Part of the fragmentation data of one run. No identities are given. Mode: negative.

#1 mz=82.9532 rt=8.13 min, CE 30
82.9532 <100>
66.9582 <3>
55.0179 <1>

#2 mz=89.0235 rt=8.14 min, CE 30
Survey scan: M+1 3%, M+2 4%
89.0235 <100>
71.0128 <2>
87.0079 <2>
78.9722 <1>
71.0411 <1>

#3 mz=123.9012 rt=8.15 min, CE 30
123.9012 <100>
79.9564 <4>

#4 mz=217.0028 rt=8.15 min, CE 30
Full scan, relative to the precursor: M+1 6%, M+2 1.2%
59.0129 <100>
174.9919 <44>
217.0029 <38>
173.0127 <4>

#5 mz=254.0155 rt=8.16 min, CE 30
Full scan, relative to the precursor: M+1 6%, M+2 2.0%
61.9873 <100>

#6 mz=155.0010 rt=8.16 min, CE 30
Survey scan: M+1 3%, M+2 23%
59.0128 <100>

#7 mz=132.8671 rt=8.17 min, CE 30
132.8671 <100>

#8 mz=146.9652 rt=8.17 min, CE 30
61.9874 <100>
146.9651 <3>

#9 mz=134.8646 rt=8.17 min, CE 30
134.8649 <100>
92.0246 <1>

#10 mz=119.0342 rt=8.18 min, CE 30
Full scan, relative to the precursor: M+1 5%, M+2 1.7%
61.9874 <100>
79.9564 <75>
94.0289 <26>
67.8911 <12>
106.9703 <12>

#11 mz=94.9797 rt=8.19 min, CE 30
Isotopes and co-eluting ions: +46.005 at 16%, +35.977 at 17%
76.9691 <100>
94.9797 <48>

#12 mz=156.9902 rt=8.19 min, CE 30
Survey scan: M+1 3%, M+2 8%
59.0128 <100>
112.9216 <27>
57.9747 <2>

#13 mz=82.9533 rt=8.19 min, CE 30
82.9532 <100>
66.9582 <4>

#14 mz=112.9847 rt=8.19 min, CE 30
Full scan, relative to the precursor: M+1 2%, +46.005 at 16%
68.9948 <100>
112.9847 <7>
112.9876 <3>

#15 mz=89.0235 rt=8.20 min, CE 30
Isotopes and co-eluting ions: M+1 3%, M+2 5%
89.0235 <100>
87.0078 <2>
71.0128 <2>
78.9758 <1>

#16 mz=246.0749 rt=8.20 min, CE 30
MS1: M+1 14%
164.0710 <100>
147.0444 <12>
72.0081 <2>

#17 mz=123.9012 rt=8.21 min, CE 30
123.9012 <100>
79.9564 <4>

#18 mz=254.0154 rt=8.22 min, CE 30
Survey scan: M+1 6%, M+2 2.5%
61.9873 <100>

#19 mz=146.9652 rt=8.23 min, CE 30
61.9874 <100>
146.9651 <3>

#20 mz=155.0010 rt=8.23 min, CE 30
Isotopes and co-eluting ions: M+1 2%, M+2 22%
59.0128 <100>
58.9835 <2>

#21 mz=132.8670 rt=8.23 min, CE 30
132.8671 <100>

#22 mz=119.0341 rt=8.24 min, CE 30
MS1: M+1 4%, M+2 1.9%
61.9873 <100>
79.9564 <83>
94.0288 <43>
107.2783 <18>
67.4430 <15>
81.7906 <14>
54.4869 <12>
58.5282 <12>

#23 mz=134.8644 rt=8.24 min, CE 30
134.8648 <100>
92.0245 <1>

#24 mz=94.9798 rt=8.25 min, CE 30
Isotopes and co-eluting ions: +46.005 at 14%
76.9691 <100>
94.9797 <47>

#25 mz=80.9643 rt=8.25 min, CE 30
80.9642 <100>
80.9158 <10>

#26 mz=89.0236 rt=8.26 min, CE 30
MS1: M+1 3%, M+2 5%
89.0235 <100>
71.0128 <2>
87.0078 <1>

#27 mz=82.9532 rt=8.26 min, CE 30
82.9532 <100>
66.9582 <4>

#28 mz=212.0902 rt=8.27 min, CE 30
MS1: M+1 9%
130.0866 <100>
212.0904 <2>

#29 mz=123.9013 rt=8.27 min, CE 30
123.9013 <100>
79.9564 <5>

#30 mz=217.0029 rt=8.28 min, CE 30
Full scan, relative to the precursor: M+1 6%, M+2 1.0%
59.0128 <100>
174.9920 <43>
217.0029 <37>
173.0127 <4>
58.9835 <2>

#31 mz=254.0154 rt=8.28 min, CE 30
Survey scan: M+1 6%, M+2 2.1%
61.9873 <100>

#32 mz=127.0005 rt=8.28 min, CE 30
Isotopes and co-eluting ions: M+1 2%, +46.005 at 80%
59.0128 <100>

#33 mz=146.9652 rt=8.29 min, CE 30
61.9873 <100>

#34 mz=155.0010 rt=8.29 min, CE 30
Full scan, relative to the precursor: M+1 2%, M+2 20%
59.0128 <100>

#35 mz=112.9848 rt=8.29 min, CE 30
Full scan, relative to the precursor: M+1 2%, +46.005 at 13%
68.9948 <100>
112.9841 <8>

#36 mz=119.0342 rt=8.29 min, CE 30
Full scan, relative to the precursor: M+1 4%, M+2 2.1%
61.9874 <100>
79.9564 <70>
94.0289 <34>
93.0334 <17>
63.0951 <13>

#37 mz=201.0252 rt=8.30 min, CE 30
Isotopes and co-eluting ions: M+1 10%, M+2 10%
59.0128 <100>
201.0252 <30>
157.0350 <12>
159.0144 <2>

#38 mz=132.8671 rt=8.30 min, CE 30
132.8671 <100>
59.0128 <1>

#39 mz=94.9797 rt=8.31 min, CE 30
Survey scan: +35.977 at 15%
76.9691 <100>
94.9797 <48>

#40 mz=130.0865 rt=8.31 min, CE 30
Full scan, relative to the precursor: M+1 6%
130.0866 <100>
84.0809 <1>

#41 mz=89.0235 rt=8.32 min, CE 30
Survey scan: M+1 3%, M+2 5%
89.0236 <100>
71.0129 <2>
87.0078 <1>
54.0499 <1>

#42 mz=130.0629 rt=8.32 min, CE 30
84.0809 <100>

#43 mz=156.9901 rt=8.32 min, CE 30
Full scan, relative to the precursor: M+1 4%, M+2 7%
59.0128 <100>
112.9216 <17>

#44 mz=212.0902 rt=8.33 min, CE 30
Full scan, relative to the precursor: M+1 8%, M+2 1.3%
130.0866 <100>

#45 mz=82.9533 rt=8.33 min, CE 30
82.9532 <100>
66.9582 <4>
55.0179 <1>

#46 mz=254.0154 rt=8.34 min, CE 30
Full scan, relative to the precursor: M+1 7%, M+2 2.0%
61.9873 <100>

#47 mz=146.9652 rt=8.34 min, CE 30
61.9873 <100>
146.9653 <3>

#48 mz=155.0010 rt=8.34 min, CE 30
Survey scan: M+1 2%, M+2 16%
59.0128 <100>

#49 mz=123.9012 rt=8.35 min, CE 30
123.9013 <100>
79.9565 <4>

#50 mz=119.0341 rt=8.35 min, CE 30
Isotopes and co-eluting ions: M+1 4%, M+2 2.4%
61.9873 <100>
79.9563 <37>
94.0290 <25>
84.1104 <8>
60.9572 <8>
80.0026 <8>
102.9609 <8>
53.9774 <7>

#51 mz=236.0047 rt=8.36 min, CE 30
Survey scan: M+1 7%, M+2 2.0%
61.9873 <100>
59.0128 <27>
142.9978 <5>
191.9833 <3>

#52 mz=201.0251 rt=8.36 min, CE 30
59.0128 <100>
201.0252 <30>
157.0350 <12>

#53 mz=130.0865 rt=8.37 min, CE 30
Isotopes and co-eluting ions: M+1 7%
130.0866 <100>
84.0809 <1>

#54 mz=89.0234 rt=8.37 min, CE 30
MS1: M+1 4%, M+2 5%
89.0235 <100>
71.0129 <2>
87.0078 <1>

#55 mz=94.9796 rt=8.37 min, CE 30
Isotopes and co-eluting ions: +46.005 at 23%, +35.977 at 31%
76.9691 <100>
94.9797 <44>

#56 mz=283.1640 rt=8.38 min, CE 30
130.0866 <100>
201.0251 <15>
283.1653 <7>
59.0128 <5>

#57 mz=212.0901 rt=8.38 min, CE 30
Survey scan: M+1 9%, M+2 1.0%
130.0866 <100>

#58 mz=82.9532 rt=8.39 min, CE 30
82.9532 <100>
66.9582 <3>
55.0179 <1>

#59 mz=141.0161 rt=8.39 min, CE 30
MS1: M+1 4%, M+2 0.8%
59.0128 <100>
141.0199 <6>

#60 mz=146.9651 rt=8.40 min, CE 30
61.9873 <100>

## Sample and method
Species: Mus musculus
Instrument: Thermo Q Exactive HF-X Orbitrap
Treatment: fasting 18 h
Extract: acetonitrile/methanol/water 4/4/2
Material: Liver
Genotype: hepatic Pptc7 knockout
Method: HILIC negative mode
Sample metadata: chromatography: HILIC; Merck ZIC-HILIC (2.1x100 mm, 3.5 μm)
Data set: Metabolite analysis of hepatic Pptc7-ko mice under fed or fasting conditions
